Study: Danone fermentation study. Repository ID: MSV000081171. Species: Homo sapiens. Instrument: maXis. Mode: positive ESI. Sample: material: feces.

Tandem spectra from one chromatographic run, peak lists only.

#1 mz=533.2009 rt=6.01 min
105.0335 11
163.0750 18
164.0772 4
179.0006 5
197.0134 4
215.0242 6
301.1107 4
362.1285 100
363.1308 13
399.1094 9
503.1380 14
504.1423 4
521.1520 4

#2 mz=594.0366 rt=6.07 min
85.1022 33
89.0600 28
124.0803 32
127.1464 31
133.0858 100
144.0778 38
166.0896 33
177.1108 28
221.1405 45
247.2048 56
291.2322 30
293.2090 41
451.2317 36
588.0116 30

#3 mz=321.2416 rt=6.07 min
85.0643 3
95.0866 3
105.0354 3
125.0956 3
143.0754 3
189.0460 3
189.1714 2
190.8628 3
221.1168 4
257.0892 3
263.2340 3
264.2461 3
319.2185 12
321.2393 100

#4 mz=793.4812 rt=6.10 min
89.0599 8
133.0850 13
155.0988 4
177.1104 7
221.1367 5
247.2039 6
291.2315 3
451.2267 6
495.2533 3
782.9882 2
790.9968 37
791.4135 2
791.4985 42
793.4760 100

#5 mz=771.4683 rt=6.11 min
89.0590 9
133.0855 11
175.0984 3
177.1115 7
221.1362 3
247.2073 3
291.2330 6
335.2568 2
760.4725 3
767.5116 2
768.4589 6
768.9834 44
769.4856 42
771.4629 100

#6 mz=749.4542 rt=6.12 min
89.0591 9
133.0856 13
144.0785 3
177.1121 9
221.1389 4
247.2049 5
265.1646 3
291.2318 5
451.2308 3
738.4562 3
738.9606 3
746.9710 59
747.4744 45
749.4502 100

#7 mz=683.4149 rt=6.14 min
89.0599 7
133.0859 13
177.1127 4
247.2056 4
265.1655 3
291.2339 5
337.1064 3
365.1354 4
366.1404 4
672.9203 4
680.3937 4
680.9347 41
681.4356 24
683.4111 100

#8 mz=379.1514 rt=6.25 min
87.0428 8
89.0608 12
98.1055 5
133.0824 9
157.1617 6
247.1861 5
250.7354 5
359.1978 7
361.2641 7
363.3101 23
364.3117 16
375.2325 6
377.2391 9
379.1514 100

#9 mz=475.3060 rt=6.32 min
89.0590 18
99.1151 6
121.0628 5
133.0856 9
155.1021 5
166.0921 3
201.0797 4
455.3493 5
464.3141 3
472.2974 3
472.7969 5
473.2542 4
473.3433 93
475.3076 100

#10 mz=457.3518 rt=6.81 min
113.1311 3
145.1069 2
149.0365 2
197.1304 2
201.1585 2
219.1256 3
227.1458 4
229.1977 3
261.2355 2
420.9495 2
427.2979 2
437.3503 2
455.3438 5
457.3499 100

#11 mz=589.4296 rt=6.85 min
137.1343 2
142.9460 2
199.1133 2
221.1372 2
243.2198 1
309.2326 2
409.3041 2
409.3477 2
445.4818 1
569.4116 2
586.4457 1
587.3507 2
587.3937 2
589.4260 100

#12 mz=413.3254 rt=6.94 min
81.0537 2
97.0860 2
105.0755 2
109.0993 2
125.1309 2
133.0681 2
149.0608 6
222.0909 2
269.9627 2
363.2156 2
397.2929 3
411.2770 2
411.3587 15
413.3250 100

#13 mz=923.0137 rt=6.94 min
245.9367 8
247.9304 11
319.9328 9
321.9306 12
339.9380 6
341.9342 8
453.9570 7
545.9658 7
565.9639 14
677.9755 33
678.9899 6
789.9918 52
790.9865 13
923.0142 100

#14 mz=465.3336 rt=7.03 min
119.0820 6
149.1329 6
159.1138 5
185.0834 5
189.1644 5
227.0206 6
427.3295 6
429.3373 5
448.3488 6
462.2841 7
462.3255 6
463.2962 6
463.3361 13
465.3345 100

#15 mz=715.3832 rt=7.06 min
337.1053 100
338.1079 20
339.1108 4
401.2679 11
615.4277 3

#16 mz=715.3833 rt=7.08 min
337.1059 100
338.1083 17
401.2672 11
402.2686 3
615.4221 4

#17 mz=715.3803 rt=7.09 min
337.0598 4
337.1045 100
338.1096 21
401.2658 13
615.4265 4

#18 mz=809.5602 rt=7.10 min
278.1669 4
337.1154 8
429.2929 5
431.2781 4
479.2860 4
483.3572 4
496.3400 4
787.4741 6
805.5097 5
806.4438 4
806.4917 6
807.4882 5
807.5985 4
809.5617 100

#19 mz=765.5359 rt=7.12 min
165.1347 3
337.1075 6
389.2847 4
421.2200 5
449.3105 29
450.3037 6
464.2768 4
465.3277 5
467.3089 4
619.4245 4
761.4899 3
761.5792 4
762.5275 6
765.5334 100

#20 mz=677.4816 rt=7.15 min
149.0588 1
327.9301 2
337.1039 17
337.1628 1
338.1075 7
347.0714 2
365.1360 31
366.1454 4
367.1472 2
527.3418 2
674.5317 2
675.4314 2
675.7155 2
677.4805 100

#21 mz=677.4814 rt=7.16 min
175.0793 1
306.2069 1
337.1034 28
338.1131 3
365.1349 36
366.1415 12
371.6818 2
457.1362 2
555.1913 1
565.3066 1
674.4266 2
675.4512 4
675.4943 2
677.4796 100

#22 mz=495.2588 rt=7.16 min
89.0595 11
133.0871 14
175.1509 6
255.1543 5
283.1743 12
366.1862 6
439.2007 6
441.2055 9
453.3311 5
463.2760 8
480.3958 5
492.2819 6
493.3300 100
495.2578 72

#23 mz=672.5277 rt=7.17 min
89.0625 29
113.1342 22
133.0835 24
176.0094 14
261.1164 19
337.1172 23
365.1366 19
412.3703 16
655.4733 21
656.4924 22
669.3812 18
669.4432 20
670.4500 18
672.5315 100

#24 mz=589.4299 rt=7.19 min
159.1205 2
185.1340 2
411.3614 53
412.3651 13
413.3578 2
429.3730 5
589.4291 100

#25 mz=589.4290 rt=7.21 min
119.0877 2
161.1358 2
177.1066 3
225.1736 2
291.1620 2
329.2896 1
393.3462 2
411.3616 43
412.3642 10
413.3967 2
429.3763 6
569.4626 2
587.4045 2
589.4285 100

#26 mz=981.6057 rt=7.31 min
179.0681 3
259.0320 4
315.0963 10
499.2458 5
527.2387 4
545.2470 3
601.3114 100
602.3165 28
603.3214 7

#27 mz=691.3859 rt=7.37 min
213.0447 4
227.1384 4
313.2318 4
327.2612 4
337.1049 100
338.1096 20
377.2671 4
414.3831 4
491.3433 4
512.3164 4
532.3436 4
674.3948 4
689.4525 5
691.3911 5

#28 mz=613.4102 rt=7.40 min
93.0543 5
157.1028 5
190.9969 5
201.0342 6
247.1230 5
337.1079 11
489.3145 6
570.4038 6
595.3101 5
601.4267 7
610.4501 6
610.5443 6
611.4121 6
613.4130 100

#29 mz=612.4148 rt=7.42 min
117.0833 7
186.1241 18
215.1459 10
337.1049 7
393.3369 10
409.1339 7
411.3616 7
427.3576 9
430.3716 7
447.3261 6
601.4402 9
601.9270 11
610.4446 8
612.4139 100

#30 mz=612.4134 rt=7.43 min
117.0897 7
143.0840 8
171.1048 6
175.1332 10
278.1467 6
295.2279 5
595.3123 10
596.3220 5
609.3808 8
609.4222 16
609.4611 7
610.4117 5
610.4702 9
612.4122 100

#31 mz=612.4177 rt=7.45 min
117.0900 6
147.1143 7
175.1307 7
192.1533 7
246.2411 5
315.1003 7
430.2953 6
517.1870 5
595.3382 8
601.4259 5
609.4102 12
609.9103 6
610.4364 6
612.4160 100

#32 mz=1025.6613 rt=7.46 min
87.0410 8
120.0266 4
146.9382 4
153.1328 5
352.0058 4
365.1426 4
425.2573 4
675.4748 4
690.3928 5
979.6420 8
980.6544 5
1021.7075 8
1023.7214 6
1025.6625 100

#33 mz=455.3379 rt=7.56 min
85.1021 4
107.0829 4
133.0985 6
137.1284 5
145.1028 5
159.1169 5
161.0951 5
211.0816 4
435.3264 7
437.3371 9
438.3454 7
441.3421 5
453.3245 7
455.3363 100

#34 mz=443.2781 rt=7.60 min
121.1000 16
145.1010 10
147.1137 9
159.1150 7
163.0766 16
191.1045 14
210.0769 7
243.1805 8
423.3283 10
425.3373 16
427.3629 28
428.3652 17
441.3284 33
443.2768 100

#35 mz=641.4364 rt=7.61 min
99.0824 4
117.0890 7
125.1368 2
186.1325 2
215.1474 3
325.2151 3
331.2024 4
337.1062 5
365.3315 3
389.2751 3
505.8750 2
638.9481 7
639.4505 9
641.4370 100

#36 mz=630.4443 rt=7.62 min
81.0301 27
117.0896 100
175.1349 84
186.1252 49
215.1445 37
244.1620 28
291.2155 23
337.0980 22
365.1349 23
371.2366 21
389.2466 26
443.3472 19
468.3654 18
627.4470 25

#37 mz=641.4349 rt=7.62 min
117.0939 5
175.1356 3
186.1236 9
189.1113 5
211.0960 3
215.1450 6
244.1677 8
249.1973 3
630.4582 5
631.4522 3
638.4363 3
638.9567 5
639.4481 6
641.4355 100

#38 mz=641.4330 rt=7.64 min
117.0903 6
173.1391 3
186.1213 3
227.1329 3
249.1853 5
273.1833 3
338.1037 3
439.3578 4
563.3676 3
638.5132 4
638.6113 4
639.4227 7
639.4673 8
641.4376 100

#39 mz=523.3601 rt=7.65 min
141.1671 6
172.1291 5
175.1576 6
199.1326 6
203.1807 13
231.0838 6
288.9722 5
319.3000 6
475.3766 5
485.3631 6
503.4191 7
521.3442 36
521.3799 32
523.3675 100

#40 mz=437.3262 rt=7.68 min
95.0872 54
111.0432 51
115.0745 46
121.0632 47
127.1181 53
139.1177 46
159.1157 51
189.1655 50
191.1813 60
294.2837 47
311.2702 100
421.3387 81
435.2739 70
435.3423 56

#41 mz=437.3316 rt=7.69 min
133.0998 23
167.1297 11
170.0586 11
211.1474 16
227.1807 13
233.1573 20
262.1305 13
311.2726 100
399.3118 14
417.3328 14
421.3640 12
435.2974 24
435.3322 12
437.3354 93

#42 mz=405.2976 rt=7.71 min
95.0860 5
112.0409 4
195.1197 4
206.0594 5
243.2145 5
255.2127 5
273.1562 4
337.0851 6
345.2690 4
353.2698 5
388.3229 4
389.3425 7
403.3029 5
405.2985 100

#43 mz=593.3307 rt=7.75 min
133.0895 6
135.1206 6
198.0579 6
279.2302 6
286.9301 6
295.2181 7
297.2318 10
370.2304 5
537.2755 11
590.3959 8
590.4357 8
591.3271 20
591.4177 14
593.3308 100

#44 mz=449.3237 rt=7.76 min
187.1330 5
192.1499 4
340.9585 5
367.3269 6
385.3543 6
395.3301 7
413.3431 7
414.3485 7
430.3108 6
431.3032 4
431.3542 8
447.3147 7
447.3443 12
449.3242 100

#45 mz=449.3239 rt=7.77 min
160.1204 4
187.1131 5
199.1530 4
257.1388 6
327.3145 4
330.3347 4
413.3507 4
420.8173 5
429.3692 8
432.2987 6
446.3700 6
447.2928 5
447.3250 7
449.3227 100

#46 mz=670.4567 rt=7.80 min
87.0454 3
117.0896 10
159.1442 3
175.1325 5
186.1293 7
302.7113 3
349.2754 3
418.7895 3
667.3936 3
667.4547 5
667.5072 5
667.9703 3
668.4733 7
670.4560 100

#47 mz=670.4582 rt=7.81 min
81.0303 3
117.0905 6
177.1207 4
215.1409 5
332.2254 2
355.2173 2
447.3027 3
505.3406 2
655.4023 3
659.4703 4
667.5120 8
667.9675 5
668.4855 8
670.4567 100

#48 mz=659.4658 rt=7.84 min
81.0310 33
99.0795 19
101.0954 13
115.0740 13
117.0905 100
157.1031 27
175.1328 58
186.1240 87
215.1467 46
233.1757 45
244.1674 20
389.2510 13
657.4581 21
657.4884 26

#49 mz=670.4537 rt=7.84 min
117.0910 6
175.1298 7
186.1223 6
215.1438 6
244.1678 4
389.2498 3
425.3419 3
659.4633 3
659.9703 3
667.3863 4
667.4987 6
667.9781 4
668.4864 9
670.4584 100

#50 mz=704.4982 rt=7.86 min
97.0648 13
156.1051 16
329.2465 13
365.1368 48
522.4521 21
540.4626 100
541.4152 13
541.4672 58
542.4383 92
543.4451 16
670.9674 15
701.4201 13
702.4398 20
702.5135 51

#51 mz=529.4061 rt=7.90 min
133.0989 4
161.1307 4
163.1479 5
187.1475 5
189.1627 7
203.1796 5
329.2440 4
337.0989 4
390.2332 4
413.3347 5
513.4335 4
526.4348 6
527.3679 8
529.4045 100

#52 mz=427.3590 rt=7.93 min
95.0870 17
110.1048 12
131.0840 14
135.1148 19
149.1323 16
156.0986 10
219.2215 9
223.1753 10
409.3443 13
411.3540 10
425.2172 24
425.3412 18
425.3659 18
427.3603 100

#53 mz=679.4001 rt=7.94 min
117.0843 6
138.1116 4
147.9228 4
175.1344 7
183.0612 5
337.1062 37
338.1080 14
339.1219 5
365.1367 94
366.1376 22
567.2850 6
677.3984 8
677.4397 11
679.4058 100

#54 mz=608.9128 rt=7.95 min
87.0426 100
147.1133 34
200.1207 52
229.1469 55
261.1714 57
273.2693 33
291.1594 57
313.2208 39
421.3350 35
425.3361 50
588.9138 33
605.4365 85
607.3893 54
608.9130 87

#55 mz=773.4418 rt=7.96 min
337.1053 23
459.2610 3
459.3221 100
460.3270 32
461.3282 6
477.3315 3
771.5367 3
773.4512 3

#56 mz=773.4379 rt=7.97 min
337.1058 21
338.1059 5
459.3248 100
460.3262 36

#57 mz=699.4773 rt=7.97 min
81.0317 5
117.0920 5
175.1360 9
186.1224 9
215.1417 4
233.1692 4
337.1094 4
459.3275 6
540.4707 4
688.9790 4
697.0010 18
697.4644 5
697.4991 6
699.4760 100

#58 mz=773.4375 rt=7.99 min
337.1038 22
338.1118 5
459.3237 100
460.3248 32
461.3297 6
770.5373 3
771.4652 3
773.4437 5

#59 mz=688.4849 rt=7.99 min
117.0913 100
175.1356 54
186.1236 32
215.1453 38
233.1717 20
235.1637 13
244.1688 38
273.1861 25
337.1074 14
389.2491 25
679.4556 23
685.4553 24
685.5364 15
686.4720 13

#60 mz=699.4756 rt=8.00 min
117.0918 8
175.1328 4
186.1233 4
244.1708 2
273.1808 5
291.2152 2
371.2361 3
449.3036 2
505.3383 3
688.4974 2
688.9814 3
697.0042 7
697.5003 8
699.4789 100

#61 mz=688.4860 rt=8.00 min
81.0326 18
99.0811 22
101.0955 13
108.0849 15
117.0900 100
175.1326 26
186.1258 35
215.1444 43
233.1532 13
233.1754 19
255.1566 15
273.1876 33
291.2136 16
302.2045 14

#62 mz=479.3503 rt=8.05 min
155.0874 6
176.1519 6
185.0971 6
200.0960 6
215.0702 7
217.2021 9
337.0974 7
353.2586 7
366.3201 9
380.0687 7
431.3498 6
476.2005 7
477.3344 21
479.3530 100

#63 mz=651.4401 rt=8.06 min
337.1069 100
338.1071 13
648.4381 6
649.4434 9
651.4490 17

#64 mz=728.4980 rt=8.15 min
115.0744 4
117.0903 9
175.1317 9
233.1761 15
331.2112 4
449.3259 4
717.5151 5
724.6014 8
725.5065 10
725.6017 8
726.0247 17
726.1839 4
726.5305 17
728.5021 100

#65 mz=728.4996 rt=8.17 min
81.0297 3
117.0907 4
175.1336 5
186.1272 4
273.1863 6
302.2086 3
505.3357 4
724.5987 3
725.4830 3
725.5223 4
725.6061 5
726.0153 11
726.5249 12
728.4987 100

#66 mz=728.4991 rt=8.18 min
81.0298 3
87.0433 3
108.0864 4
117.0902 8
175.1344 8
186.1247 3
244.1651 3
273.1894 4
337.1015 4
717.5115 3
725.5215 3
726.0244 15
726.5211 9
728.4983 100

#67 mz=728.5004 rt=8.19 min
115.0766 3
117.0903 6
175.1336 6
186.1253 3
244.1674 3
337.1034 3
389.2500 3
447.2899 3
505.3413 4
717.5022 3
725.4904 4
726.0194 18
726.5119 10
728.5028 100

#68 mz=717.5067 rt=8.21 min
101.0957 34
115.0766 20
117.0921 100
175.1316 71
186.1236 79
215.1458 44
233.1756 55
244.1651 28
245.1722 21
273.1906 36
302.2012 32
331.2403 20
447.2886 29
715.5328 44

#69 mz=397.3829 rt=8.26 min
81.0721 12
95.0877 24
109.1022 18
135.1190 21
145.1029 25
147.1149 13
149.1273 22
161.1332 25
175.1461 18
176.9659 13
275.2710 15
301.2905 15
395.3721 27
397.3863 100

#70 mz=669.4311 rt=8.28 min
87.0442 20
200.1222 5
229.1286 4
233.1730 3
258.1809 3
261.1700 4
599.4285 3
600.4290 3
666.4521 3
666.4883 3
666.9512 15
667.4600 18
667.5120 14
669.4332 100

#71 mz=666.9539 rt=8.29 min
81.0330 16
87.0436 60
101.0647 13
117.0895 25
203.1272 36
229.1444 21
599.4286 18
600.4369 17
646.4485 18
663.4239 22
663.4653 24
664.3987 16
664.4782 31
666.9591 100

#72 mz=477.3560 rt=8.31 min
217.1957 2
229.0545 2
249.0649 6
306.1329 4
337.1021 2
362.1949 2
420.1968 2
437.3516 2
457.3691 2
474.3176 3
474.4031 2
475.3427 6
475.4050 3
477.3540 100

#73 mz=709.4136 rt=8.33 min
117.0925 3
175.1354 2
365.1332 6
366.1302 3
523.2285 3
577.2626 4
579.2732 2
651.3369 4
653.3473 8
705.4799 3
707.3170 3
707.3986 41
707.4813 9
709.4128 100

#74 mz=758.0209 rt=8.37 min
117.0905 3
175.1331 4
233.1732 3
244.1692 5
273.1873 4
365.1379 2
371.2391 3
746.5160 2
747.0361 3
755.0410 13
755.5543 18
756.0437 11
756.5132 5
758.0220 100

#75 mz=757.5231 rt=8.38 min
117.0910 5
175.1298 3
215.1452 3
244.1684 3
273.1881 3
331.2328 2
365.1332 2
563.3768 2
746.5298 2
747.0397 3
754.5058 3
755.0450 17
755.5483 17
757.5213 100

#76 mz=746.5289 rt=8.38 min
81.0316 16
117.0910 100
175.1339 42
186.1229 42
215.1450 43
233.1761 24
244.1664 33
273.1857 28
291.2168 18
302.2105 34
389.2521 21
505.3347 16
744.8400 58
746.5239 17

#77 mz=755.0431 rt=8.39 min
117.0903 41
175.1345 18
233.1716 25
244.1686 22
273.1904 15
291.2127 14
302.2039 14
311.2144 11
365.1321 24
366.1408 10
447.2867 17
746.5339 13
751.5367 13
755.0406 100

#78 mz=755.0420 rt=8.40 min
117.0908 40
175.1319 27
215.1477 23
233.1779 23
244.1684 13
273.1862 22
291.2157 22
302.2074 23
365.1411 13
389.2520 16
505.3246 19
563.3886 15
752.5454 25
755.0425 100

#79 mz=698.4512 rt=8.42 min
81.0297 3
87.0426 21
115.0761 3
189.1060 3
229.1391 7
243.1695 3
258.1634 4
393.2480 3
675.9413 3
695.4813 3
695.5491 6
695.9759 22
696.4714 25
698.4530 100

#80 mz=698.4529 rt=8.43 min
87.0440 24
117.0907 5
200.1233 6
203.1268 4
258.1626 5
261.1710 3
337.1036 5
675.4510 4
675.9461 3
695.5407 5
695.9786 17
696.4781 23
696.5526 4
698.4547 100

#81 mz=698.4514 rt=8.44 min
87.0451 15
99.0815 3
145.0890 2
200.1208 4
258.1582 3
287.6989 2
603.4089 2
675.4426 4
675.9468 2
695.5622 2
695.9722 27
696.4797 16
696.5497 4
698.4512 100

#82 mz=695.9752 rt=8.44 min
87.0442 57
121.1022 6
203.1301 12
229.1503 6
284.7085 5
287.1813 13
341.1895 8
533.3316 6
675.4589 16
692.4333 6
692.5031 8
693.4839 21
693.9979 8
695.9762 100

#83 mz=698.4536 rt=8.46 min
87.0434 21
145.0858 3
175.1338 2
200.1211 3
203.1254 3
229.1463 2
287.1915 2
540.4517 3
695.5291 3
695.9766 33
696.2911 2
696.4786 21
696.5642 3
698.4534 100

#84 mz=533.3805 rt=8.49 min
101.0953 2
282.2762 7
290.2431 2
337.1010 2
344.2581 2
378.9239 2
384.2451 2
411.3623 3
424.0948 2
528.5925 2
531.2905 2
531.3561 8
531.3901 5
533.3813 100

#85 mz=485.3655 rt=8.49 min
131.0360 7
135.0922 5
209.1782 5
283.2092 4
313.2975 4
345.2336 5
421.0260 4
462.0122 4
466.4236 4
468.3763 4
482.3776 5
482.4201 7
483.4303 5
485.3619 100

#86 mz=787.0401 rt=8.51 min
117.0910 8
175.1341 4
244.1661 7
260.2369 3
313.2030 3
429.3792 4
775.5294 4
776.0496 4
783.5920 11
784.0615 19
784.5642 15
785.0566 6
785.4200 4
787.0408 100

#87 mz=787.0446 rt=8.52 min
117.0895 11
175.1346 5
233.1733 4
260.2377 5
278.2508 5
588.5399 10
750.5936 7
783.5670 4
783.6060 5
784.0583 18
784.5701 12
785.0643 5
785.5085 5
787.0425 100

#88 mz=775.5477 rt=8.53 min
81.0310 22
101.0934 26
117.0903 100
175.1336 57
184.0741 16
186.1238 39
215.1474 69
233.1730 35
244.1678 50
273.1890 18
302.2069 24
337.1070 28
773.5110 17
773.5474 22

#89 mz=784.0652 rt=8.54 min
117.0900 48
175.1339 26
233.1747 14
260.2368 30
328.3239 10
570.5239 13
588.5341 39
589.5430 13
750.5850 23
768.6000 11
775.5561 11
776.0449 13
781.5800 22
784.0658 100

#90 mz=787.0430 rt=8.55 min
117.0910 6
175.1339 3
233.1710 2
244.1641 3
260.2367 4
261.2407 2
588.5365 5
589.5320 3
750.5806 4
783.5879 5
784.0645 14
784.5681 16
785.0647 9
787.0403 100

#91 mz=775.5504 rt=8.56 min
117.0907 100
175.1325 52
186.1246 22
215.1443 34
233.1733 37
244.1655 33
273.1933 26
302.2055 17
313.1956 16
331.2257 20
360.2449 16
447.2897 21
563.3757 19
773.5771 17
